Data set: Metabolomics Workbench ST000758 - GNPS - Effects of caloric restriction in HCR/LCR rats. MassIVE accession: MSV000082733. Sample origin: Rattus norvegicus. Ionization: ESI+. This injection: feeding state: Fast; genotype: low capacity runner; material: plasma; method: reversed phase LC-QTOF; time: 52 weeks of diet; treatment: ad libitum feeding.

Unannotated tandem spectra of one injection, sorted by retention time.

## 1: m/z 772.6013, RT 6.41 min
Ion m/z | rel. int.
---: | ---:
184.0731 | 33
333.2062 | 8
351.2170 | 9
369.2268 | 6
369.3520 | 100
370.3560 | 12
371.3599 | 8
719.5598 | 14
737.5727 | 14
755.5770 | 7

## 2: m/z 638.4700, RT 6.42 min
Ion m/z | rel. int.
---: | ---:
147.1160 | 2
161.1323 | 3
243.2101 | 2
257.2259 | 2
287.2780 | 2
369.3521 | 100
509.1779 | 3
621.3110 | 13
621.4485 | 4

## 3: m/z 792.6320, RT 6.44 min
Ion m/z | rel. int.
---: | ---:
184.0735 | 100
369.3527 | 14
739.5865 | 10
758.5700 | 36
759.5761 | 31
775.5728 | 11
782.5706 | 38
783.5740 | 39
784.5837 | 99
785.5852 | 39

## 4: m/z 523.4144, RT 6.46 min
Ion m/z | rel. int.
---: | ---:
137.0716 | 14
147.1160 | 12
149.1339 | 7
155.0821 | 50
161.1382 | 10
189.1644 | 10
203.1794 | 6
233.2276 | 5
243.2103 | 5
369.3510 | 100

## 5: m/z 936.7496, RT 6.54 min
Ion m/z | rel. int.
---: | ---:
545.3799 | 5
589.4804 | 19
627.4568 | 12
759.5753 | 8
783.6148 | 5
801.6210 | 7
865.6931 | 8
883.6997 | 28
901.7004 | 10
936.7451 | 100

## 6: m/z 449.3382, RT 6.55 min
Ion m/z | rel. int.
---: | ---:
59.0633 | 85
59.0858 | 2
121.0990 | 2
449.3416 | 100

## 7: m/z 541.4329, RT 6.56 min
Ion m/z | rel. int.
---: | ---:
109.1033 | 4
147.1193 | 6
161.1360 | 11
163.1458 | 5
172.0939 | 4
184.0765 | 4
189.1647 | 4
369.3533 | 100
370.3548 | 97
541.4382 | 49

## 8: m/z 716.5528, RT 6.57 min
Ion m/z | rel. int.
---: | ---:
184.0730 | 16
367.3408 | 2
368.3411 | 3
369.3520 | 14
383.3295 | 8
384.3361 | 7
575.5045 | 5
698.5460 | 2
699.5229 | 2
716.5576 | 100

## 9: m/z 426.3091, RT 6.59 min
Ion m/z | rel. int.
---: | ---:
149.0252 | 6
225.0894 | 2
243.1032 | 13
258.1268 | 6
299.1621 | 15
314.1868 | 43
355.2257 | 17
370.2489 | 100
409.4096 | 3
426.3136 | 50

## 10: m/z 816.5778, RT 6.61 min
Ion m/z | rel. int.
---: | ---:
184.0731 | 9
369.3501 | 5
370.3573 | 2
397.3851 | 2
756.5471 | 10
758.5663 | 14
763.5791 | 3
781.5974 | 3
799.6048 | 4
816.5894 | 100

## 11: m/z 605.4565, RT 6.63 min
Ion m/z | rel. int.
---: | ---:
147.1193 | 4
159.0683 | 3
161.1340 | 6
233.2279 | 3
369.3520 | 100
370.3568 | 86
570.4582 | 10
588.4728 | 9
588.5024 | 5
605.4594 | 13

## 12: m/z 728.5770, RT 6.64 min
Ion m/z | rel. int.
---: | ---:
293.2144 | 12
365.3210 | 13
367.3383 | 28
369.3499 | 62
383.3300 | 64
412.3777 | 7
668.4356 | 6
693.5241 | 13
711.5488 | 17
728.5680 | 100

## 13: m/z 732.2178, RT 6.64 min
Ion m/z | rel. int.
---: | ---:
125.0009 | 3
184.0732 | 100
185.0781 | 8
369.3521 | 8
370.3532 | 2
383.3327 | 4
697.5109 | 2
714.5485 | 4
714.5848 | 3
715.5237 | 3

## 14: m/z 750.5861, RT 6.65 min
Ion m/z | rel. int.
---: | ---:
184.0733 | 11
367.3357 | 2
369.3531 | 15
383.3306 | 3
451.3073 | 2
601.5190 | 2
715.5356 | 3
732.5526 | 2
733.5466 | 3
750.5969 | 100

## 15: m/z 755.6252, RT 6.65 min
Ion m/z | rel. int.
---: | ---:
333.2074 | 12
334.2080 | 9
351.2182 | 11
368.3404 | 9
369.3524 | 84
370.3552 | 100
702.5527 | 16
720.5624 | 55
734.5688 | 14
738.5786 | 11

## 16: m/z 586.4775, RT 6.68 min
Ion m/z | rel. int.
---: | ---:
147.1172 | 3
161.1325 | 3
201.1127 | 3
369.3511 | 100
370.3552 | 5
371.3601 | 7
397.3840 | 11
522.5269 | 4
569.4592 | 6
586.4838 | 22

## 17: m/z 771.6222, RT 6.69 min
Ion m/z | rel. int.
---: | ---:
184.0724 | 33
369.3512 | 78
370.3550 | 100
599.5004 | 8
723.4961 | 10
736.5591 | 12
754.5724 | 7
760.5827 | 79
761.5882 | 12
762.5889 | 11

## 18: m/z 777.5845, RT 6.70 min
Ion m/z | rel. int.
---: | ---:
184.0727 | 15
369.3547 | 9
370.3531 | 7
719.5842 | 2
742.5672 | 11
760.5793 | 100
761.5877 | 5
772.5945 | 2

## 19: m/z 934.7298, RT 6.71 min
Ion m/z | rel. int.
---: | ---:
277.2160 | 3
293.2112 | 6
519.3291 | 2
589.4814 | 13
605.4753 | 20
643.4525 | 23
775.5681 | 14
881.6839 | 23
899.6945 | 28
934.7321 | 100

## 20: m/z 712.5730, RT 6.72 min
Ion m/z | rel. int.
---: | ---:
339.2890 | 5
367.3382 | 7
369.3518 | 4
383.3311 | 100
413.2903 | 15
439.3059 | 15
577.5209 | 31
677.5491 | 33
695.5607 | 10
712.5735 | 62

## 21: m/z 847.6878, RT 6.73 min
Ion m/z | rel. int.
---: | ---:
184.0729 | 11
760.5858 | 100

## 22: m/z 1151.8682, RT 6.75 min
Ion m/z | rel. int.
---: | ---:
184.0721 | 10
760.5847 | 100
761.5883 | 95
782.5641 | 43
783.5688 | 22
786.5995 | 5
787.5981 | 4
834.6089 | 3
835.6038 | 4
1151.8561 | 60

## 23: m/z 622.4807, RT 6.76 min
Ion m/z | rel. int.
---: | ---:
135.1176 | 3
161.1367 | 4
219.1028 | 3
237.1126 | 14
243.2070 | 5
369.3528 | 100
370.3543 | 6
371.3562 | 2
605.4494 | 19
622.4831 | 26

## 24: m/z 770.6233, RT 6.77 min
Ion m/z | rel. int.
---: | ---:
184.0728 | 45
349.2007 | 5
367.2105 | 5
369.3518 | 100
370.3548 | 5
735.5521 | 6
760.5842 | 4
761.5890 | 13
762.5903 | 11
763.5933 | 5

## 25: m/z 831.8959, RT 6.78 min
Ion m/z | rel. int.
---: | ---:
184.0725 | 40
185.0758 | 4
574.4899 | 2
810.5970 | 95
811.6038 | 100
812.6059 | 17

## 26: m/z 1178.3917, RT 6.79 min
Ion m/z | rel. int.
---: | ---:
184.0733 | 14
760.5851 | 100
761.5900 | 68
762.5890 | 14
786.5995 | 35
787.6105 | 12
810.6010 | 41
834.6031 | 40
835.6056 | 37
836.6078 | 14

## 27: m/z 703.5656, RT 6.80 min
Ion m/z | rel. int.
---: | ---:
161.1312 | 2
184.0736 | 20
317.2077 | 4
335.2220 | 6
369.3507 | 36
370.3555 | 3
385.3476 | 2
685.5339 | 2
685.5570 | 3
703.5672 | 100

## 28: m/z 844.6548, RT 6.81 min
Ion m/z | rel. int.
---: | ---:
184.0723 | 20
369.3498 | 2
786.5980 | 100
810.5985 | 6
811.5997 | 4
834.6020 | 7
835.5994 | 16
836.6041 | 16
837.6125 | 7

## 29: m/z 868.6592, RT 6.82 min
Ion m/z | rel. int.
---: | ---:
184.0721 | 10
810.5978 | 100
868.6489 | 22

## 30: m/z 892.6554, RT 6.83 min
Ion m/z | rel. int.
---: | ---:
184.0720 | 9
391.2839 | 3
575.5073 | 2
832.5769 | 3
834.5980 | 100
874.6650 | 3
892.6531 | 32

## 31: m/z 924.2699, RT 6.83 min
Ion m/z | rel. int.
---: | ---:
341.0173 | 6
355.0686 | 25
371.1021 | 21
429.0902 | 15
445.1199 | 18
519.1447 | 8
810.6831 | 4
864.5292 | 5
889.2312 | 10
924.2710 | 100

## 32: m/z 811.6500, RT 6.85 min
Ion m/z | rel. int.
---: | ---:
86.0975 | 4
124.9997 | 10
184.0728 | 100
184.8501 | 5
184.8637 | 3
184.9615 | 7
185.0748 | 39
524.3680 | 5
525.3720 | 6
808.9974 | 32

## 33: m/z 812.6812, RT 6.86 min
Ion m/z | rel. int.
---: | ---:
86.0974 | 3
124.9999 | 6
184.0730 | 100
185.0758 | 55
186.0774 | 28
525.3721 | 3
809.9984 | 20

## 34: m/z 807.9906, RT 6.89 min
Ion m/z | rel. int.
---: | ---:
184.0728 | 43
185.0758 | 5
786.5989 | 89
787.6022 | 100
788.6052 | 28

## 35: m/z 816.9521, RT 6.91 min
Ion m/z | rel. int.
---: | ---:
184.0727 | 84
185.0744 | 23
369.3511 | 22
633.5370 | 22
786.6005 | 58
787.6058 | 100
788.6071 | 61
810.5994 | 60
811.6018 | 98
812.6091 | 69

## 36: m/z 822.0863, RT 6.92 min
Ion m/z | rel. int.
---: | ---:
184.0732 | 70
649.5127 | 19
787.6095 | 29
788.6046 | 30
789.6111 | 20
810.6027 | 91
811.6071 | 100
812.6115 | 31
813.6111 | 29
822.0858 | 35

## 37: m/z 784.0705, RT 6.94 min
Ion m/z | rel. int.
---: | ---:
184.0726 | 100
185.0756 | 8
369.3513 | 40
370.3539 | 6
381.1881 | 4
398.3849 | 5
748.5921 | 4
749.5533 | 4
762.5930 | 4
763.5892 | 5

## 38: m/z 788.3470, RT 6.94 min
Ion m/z | rel. int.
---: | ---:
124.9992 | 4
184.0731 | 100
185.0760 | 43
186.0775 | 17
369.3508 | 2
786.0716 | 9

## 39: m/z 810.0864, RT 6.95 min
Ion m/z | rel. int.
---: | ---:
124.9998 | 4
184.0731 | 100
524.3717 | 2
807.9896 | 8
808.5824 | 2

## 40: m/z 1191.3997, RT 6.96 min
Ion m/z | rel. int.
---: | ---:
184.0731 | 7
786.6003 | 100
787.5995 | 21
788.6031 | 2
808.5815 | 3
809.5843 | 3
810.5997 | 54
811.6025 | 9
1191.3850 | 7

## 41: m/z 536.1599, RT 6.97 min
Ion m/z | rel. int.
---: | ---:
147.0653 | 9
221.0829 | 9
281.0506 | 63
299.0578 | 12
326.9648 | 11
341.0204 | 8
415.0343 | 13
503.1081 | 31
519.1425 | 26
536.1653 | 100

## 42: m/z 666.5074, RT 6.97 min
Ion m/z | rel. int.
---: | ---:
147.1185 | 3
161.1341 | 3
257.2231 | 2
281.1398 | 5
368.1929 | 3
369.3516 | 100
395.2817 | 2
547.4727 | 10
649.4827 | 7
666.5073 | 44

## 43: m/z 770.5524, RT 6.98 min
Ion m/z | rel. int.
---: | ---:
184.0734 | 7
349.2004 | 3
367.2103 | 4
367.3363 | 5
369.3520 | 100
370.3558 | 5
383.3665 | 5
629.5388 | 4
717.5480 | 4
735.5546 | 10

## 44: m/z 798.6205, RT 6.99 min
Ion m/z | rel. int.
---: | ---:
184.0739 | 17
317.2114 | 3
335.2215 | 3
369.3518 | 39
603.4769 | 2
685.5549 | 5
703.5670 | 5
786.5968 | 5
787.6038 | 2
798.6321 | 100

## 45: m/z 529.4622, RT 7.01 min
Ion m/z | rel. int.
---: | ---:
133.1005 | 2
135.1146 | 2
147.1179 | 3
161.1310 | 5
175.1468 | 2
190.1626 | 2
244.2174 | 2
369.3495 | 29
370.3547 | 100
371.3583 | 11

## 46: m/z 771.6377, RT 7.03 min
Ion m/z | rel. int.
---: | ---:
184.0719 | 43
367.2112 | 6
369.3505 | 78
370.3537 | 100
383.3655 | 6
384.3688 | 8
403.2148 | 10
718.5521 | 5
736.5577 | 22
754.5583 | 12

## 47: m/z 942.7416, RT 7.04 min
Ion m/z | rel. int.
---: | ---:
597.4820 | 9
613.4804 | 22
627.4602 | 20
629.4775 | 14
807.6085 | 9
871.6791 | 12
889.6912 | 72
907.7010 | 100
924.7227 | 6
925.7085 | 7

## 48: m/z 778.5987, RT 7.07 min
Ion m/z | rel. int.
---: | ---:
184.0760 | 3
357.2043 | 4
369.3518 | 50
375.2153 | 5
487.3475 | 4
720.5892 | 6
725.5513 | 5
743.5782 | 19
761.5645 | 5
778.6025 | 100

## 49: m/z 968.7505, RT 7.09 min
Ion m/z | rel. int.
---: | ---:
573.4791 | 3
607.5032 | 4
637.4832 | 3
659.4540 | 3
789.5873 | 3
897.6970 | 13
908.5800 | 4
915.7045 | 56
933.7182 | 18
968.7435 | 100

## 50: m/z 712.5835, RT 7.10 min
Ion m/z | rel. int.
---: | ---:
243.2127 | 6
264.2667 | 7
273.1872 | 6
293.2151 | 7
367.3389 | 80
369.3513 | 100
383.3297 | 14
385.3524 | 9
549.4923 | 7
677.5505 | 21

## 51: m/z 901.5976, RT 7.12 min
Ion m/z | rel. int.
---: | ---:
219.1737 | 100
362.1676 | 13
564.3401 | 22
688.3972 | 14
743.4550 | 17
784.4941 | 20
799.5098 | 69
814.6229 | 37
848.6806 | 29
884.6522 | 13

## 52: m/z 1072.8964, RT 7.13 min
Ion m/z | rel. int.
---: | ---:
369.3520 | 100
370.3540 | 5
502.4261 | 15
511.4186 | 9
527.4446 | 21
528.4393 | 15
574.5158 | 76
812.6003 | 5
813.6284 | 5
1072.9103 | 78

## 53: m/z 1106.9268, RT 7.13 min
Ion m/z | rel. int.
---: | ---:
369.3529 | 84
502.4240 | 26
527.4481 | 40
534.5276 | 53
535.5294 | 100
536.5327 | 79
537.5366 | 27
552.5328 | 30
553.5370 | 44
554.5439 | 42

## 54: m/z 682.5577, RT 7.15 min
Ion m/z | rel. int.
---: | ---:
161.1328 | 2
227.1787 | 2
293.2272 | 9
311.2351 | 13
337.2734 | 100
361.2741 | 2
385.2730 | 15
647.5029 | 48
665.5121 | 38

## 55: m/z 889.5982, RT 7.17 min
Ion m/z | rel. int.
---: | ---:
219.1736 | 55
362.1709 | 13
524.2840 | 8
564.3357 | 9
581.3394 | 13
686.3775 | 20
742.4452 | 18
743.4495 | 21
798.5051 | 11
799.5118 | 100

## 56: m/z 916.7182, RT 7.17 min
Ion m/z | rel. int.
---: | ---:
575.4962 | 3
587.4680 | 4
589.4825 | 5
625.4470 | 7
627.4570 | 4
863.6662 | 13
881.6875 | 31
898.6859 | 3
899.6762 | 5
916.7067 | 100

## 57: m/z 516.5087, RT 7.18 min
Ion m/z | rel. int.
---: | ---:
147.1163 | 3
161.1312 | 3
215.1805 | 2
243.2106 | 3
264.2668 | 72
369.3507 | 100
383.3692 | 22
499.4099 | 4
516.5159 | 53

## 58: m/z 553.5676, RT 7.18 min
Ion m/z | rel. int.
---: | ---:
252.2681 | 8
253.2718 | 8
264.2686 | 73
265.2719 | 76
270.2794 | 2
282.2790 | 13
283.2823 | 14
505.5164 | 8
517.5167 | 23
535.5266 | 100

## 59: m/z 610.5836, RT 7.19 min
Ion m/z | rel. int.
---: | ---:
59.0623 | 15
311.2562 | 5
312.2617 | 7
313.2635 | 4
338.2693 | 3
369.3515 | 51
534.5221 | 3
575.4928 | 30
593.5040 | 5
610.5835 | 100

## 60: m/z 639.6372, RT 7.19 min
Ion m/z | rel. int.
---: | ---:
88.1124 | 52
369.3485 | 7
370.3533 | 14
510.2802 | 13
534.5198 | 28
552.5335 | 11
566.3455 | 11
622.3176 | 9
622.4092 | 40
639.6365 | 100
